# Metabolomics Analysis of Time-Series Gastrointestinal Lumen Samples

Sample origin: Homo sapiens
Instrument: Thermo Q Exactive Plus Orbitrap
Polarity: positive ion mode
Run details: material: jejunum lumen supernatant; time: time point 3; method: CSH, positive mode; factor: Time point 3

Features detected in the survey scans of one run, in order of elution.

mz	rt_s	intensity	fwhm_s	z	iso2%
196.1809	361	1.6e5	3	-	-
576.5252	361	1.3e5	2	-	-
214.0362	361	4.8e5	3	-	-
153.1391	361	2.0e5	54	-	-
180.1025	361	1.7e5	12	-	-
214.0747	362	5.3e5	65	-	-
1429.0325	362	6.1e5	4	-	-
177.3762	362	2.9e5	6	-	-
743.3968	362	2.7e5	6	-	-
149.7625	362	2.0e5	5	-	-
187.6422	363	7.1e5	4	-	-
191.1461	363	7.1e5	4	-	-
1214.9873	363	6.8e5	4	1	71
149.3231	363	6.4e5	3	-	-
149.2117	363	6.3e5	4	-	-
177.1251	363	6.1e5	5	-	-
191.3914	363	5.9e5	4	-	-
723.5342	363	5.9e5	4	-	-
170.3682	363	5.8e5	4	-	-
187.8876	363	5.6e5	4	-	-
1398.9923	363	4.5e5	4	-	-
177.1299	363	4.2e5	5	-	-
187.8928	363	4.2e5	4	-	-
821.4134	363	4.0e5	5	-	-
168.0574	363	3.7e5	4	-	-
191.3968	363	3.4e5	4	-	-
149.4348	363	3.3e5	3	-	-
166.3629	363	2.3e5	4	-	-
152.4380	363	1.8e5	4	-	-
152.3265	363	1.3e5	5	-	-
166.1162	363	7.2e5	4	-	-
792.6083	363	4.7e5	4	1	-
177.3806	363	1.9e5	6	-	-
752.5276	363	1.9e5	3	-	-
861.6397	363	1.4e5	3	-	-
753.4247	364	7.5e5	6	1	-
152.0625	364	7.3e5	4	-	-
233.0371	364	4.4e5	4	-	-
142.9967	364	4.0e5	41	-	-
170.3727	364	3.7e5	5	-	-
335.9784	364	1.4e5	3	-	-
149.8741	364	1.2e5	5	-	-
170.6194	364	1.2e5	3	-	-
214.0329	364	7.1e5	19	-	-
1399.9959	364	4.9e5	4	-	-
723.5119	364	4.3e5	5	-	-
648.4323	364	3.9e5	4	-	-
153.0704	364	3.6e5	3	-	-
764.1918	364	3.0e5	4	-	-
680.1566	364	2.9e5	4	-	-
335.7275	364	1.9e5	3	-	-
159.0272	364	1.8e5	10	-	-
188.1390	364	1.5e5	4	-	-
822.4182	364	1.4e5	5	-	-
304.1833	365	6.6e5	3	-	-
754.5736	365	3.9e5	4	-	-
639.6415	365	1.3e5	7	-	-
251.0476	365	7.3e5	4	-	-
768.5891	365	4.7e5	4	-	-
1364.8637	365	4.1e5	3	-	-
889.4015	365	3.4e5	5	-	-
214.0712	365	3.4e5	9	-	-
750.1858	365	2.8e5	4	-	-
197.1682	365	1.3e5	6	-	-
216.0800	365	1.6e5	2	-	-
135.1020	366	7.6e5	10	-	-
214.1060	366	5.2e5	100	-	-
1363.8607	366	3.1e5	4	-	-
122.0969	366	1.7e5	2	-	-
1075.7165	367	6.3e5	3	1	-
598.8502	368	1.4e5	4	-	-
232.1151	368	1.0e5	5	-	-
196.1806	368	1.5e5	9	-	-
422.8834	368	1.1e5	2	-	-
520.4741	369	2.3e5	4	-	-
214.0678	369	1.8e5	17	-	-
178.1233	369	1.1e5	5	-	-
761.6465	369	1.1e5	4	-	-
135.1020	370	5.8e5	3	-	-
214.1458	370	5.4e5	3	-	-
346.8822	370	1.4e5	6	-	-
548.5061	370	1.2e5	4	-	-
541.4036	370	1.1e5	3	-	-
521.4774	370	1.0e5	3	-	-
759.6403	371	6.4e5	6	1	-
139.1234	371	6.3e5	79	-	-
214.0307	372	5.6e5	5	1	-
762.6037	372	4.9e5	5	1	12
220.9351	372	2.5e5	143	-	-
196.1787	372	1.3e5	6	-	-
498.9026	372	1.2e5	13	-	-
142.0043	372	3.6e5	8	-	-
466.8865	372	1.6e5	14	-	-
456.8579	372	1.1e5	11	-	-
214.1485	373	7.1e5	19	-	-
530.8621	373	1.6e5	2	-	-
252.0466	373	1.6e5	12	-	-
159.0270	373	1.2e5	5	-	-
140.9974	373	9.9e4	5	-	-
197.1682	373	1.0e5	24	-	-
318.2416	374	2.6e5	45	-	-
198.1773	374	2.4e5	8	-	-
608.8788	374	2.1e5	15	-	-
804.5490	374	2.1e5	12	1	-
158.0354	374	1.1e5	5	-	-
414.8698	374	1.1e5	3	-	-
811.6719	374	2.7e5	5	1	-
135.1020	375	6.3e5	8	-	-
214.0645	375	1.6e5	13	-	-
785.6565	375	3.1e5	7	1	-
398.8989	375	1.2e5	3	2	-
214.9577	376	1.6e5	11	-	-
556.8624	376	1.3e5	4	-	-
140.9979	376	1.2e5	9	-	-
478.8452	376	1.1e5	9	-	-
214.1451	376	5.2e5	4	-	-
534.8742	376	1.7e5	13	-	-
173.0791	376	1.4e5	12	-	-
568.5687	377	5.2e5	6	1	-
788.6196	377	3.3e5	6	1	-
198.1775	377	2.5e5	3	-	-
563.4669	377	1.9e5	2	1	-
196.1808	377	1.5e5	4	-	-
278.8943	377	1.5e5	16	-	-
214.1174	377	1.5e5	4	-	-
131.1631	377	6.1e5	2	-	-
159.0272	377	1.2e5	15	-	-
676.8663	378	1.1e5	3	-	-
304.2622	378	1.0e5	3	-	-
196.1619	379	1.5e5	5	-	-
196.2206	379	1.1e5	8	-	-
210.0591	380	1.4e5	4	-	-
196.1794	380	1.5e5	19	-	-
214.0302	381	4.5e5	6	-	-
832.5085	381	3.6e5	5	1	-
900.4962	381	2.4e5	6	-	-
494.4128	381	2.2e5	5	-	-
422.3278	381	1.4e5	8	-	-
968.4835	381	1.2e5	4	-	-
579.5365	381	1.1e5	4	-	-
822.4793	381	1.1e5	4	1	-
416.3747	381	1.0e5	9	-	-
135.1020	382	6.3e5	6	-	-
334.2365	382	1.3e5	3	-	-
130.1617	382	1.2e5	6	-	-
449.3391	382	2.6e5	8	1	-
341.3177	383	1.6e5	10	-	-
450.3594	383	1.4e5	15	1	-
214.1129	384	1.8e5	10	-	-
178.1234	385	1.1e5	14	-	-
214.1211	385	1.1e5	9	-	-
566.5529	385	6.7e5	4	1	-
135.1020	385	6.0e5	5	-	-
548.5421	385	2.2e5	4	1	-
978.8133	385	1.2e5	3	-	-
233.1234	386	1.1e5	2	-	-
196.1598	387	1.8e5	27	-	-
196.1195	387	1.1e5	16	-	-
414.8700	387	1.2e5	3	-	-
142.1596	387	1.2e5	11	-	-
198.1957	388	1.1e5	6	-	-
140.9975	388	1.0e5	14	-	-
220.0518	388	1.5e5	12	-	-
214.0304	389	4.9e5	4	-	-
151.0971	389	2.1e5	41	-	-
196.1809	389	1.6e5	20	-	-
214.0612	390	1.2e5	3	-	-
278.8944	390	1.8e5	39	-	-
478.8452	390	1.2e5	3	-	-
614.5503	390	1.7e5	4	1	-
773.6558	391	3.0e5	5	1	-
592.5686	391	1.3e5	3	-	-
556.8624	391	1.2e5	10	-	-
334.2365	391	1.1e5	16	-	-
214.1462	391	6.6e5	7	-	-
214.0370	391	3.0e5	5	-	-
430.2450	391	2.7e5	27	-	-
626.3508	391	1.2e5	3	-	-
805.5525	391	9.9e4	8	-	-
198.1968	392	1.4e5	7	-	-
215.1058	392	1.2e5	24	-	-
159.0270	393	1.0e5	2	-	-
196.1620	393	1.5e5	4	-	-
456.8579	393	1.1e5	11	-	-
198.1774	394	2.9e5	18	-	-
236.1685	394	1.7e5	15	-	-
209.2019	394	1.0e5	7	-	-
158.0354	395	1.2e5	6	-	-
214.0335	395	6.8e5	18	1	-
142.0043	395	3.7e5	21	-	-
214.1153	395	1.1e5	4	-	-
214.0298	395	5.0e5	4	-	-
214.1452	396	6.1e5	4	-	-
214.0631	396	1.2e5	6	-	-
139.1235	396	6.7e5	56	-	-
252.0467	396	2.0e5	22	-	-
799.6720	396	1.7e5	4	1	-
803.5466	397	4.4e5	26	-	-
140.9977	397	1.1e5	11	-	-
214.0679	397	1.8e5	8	-	-
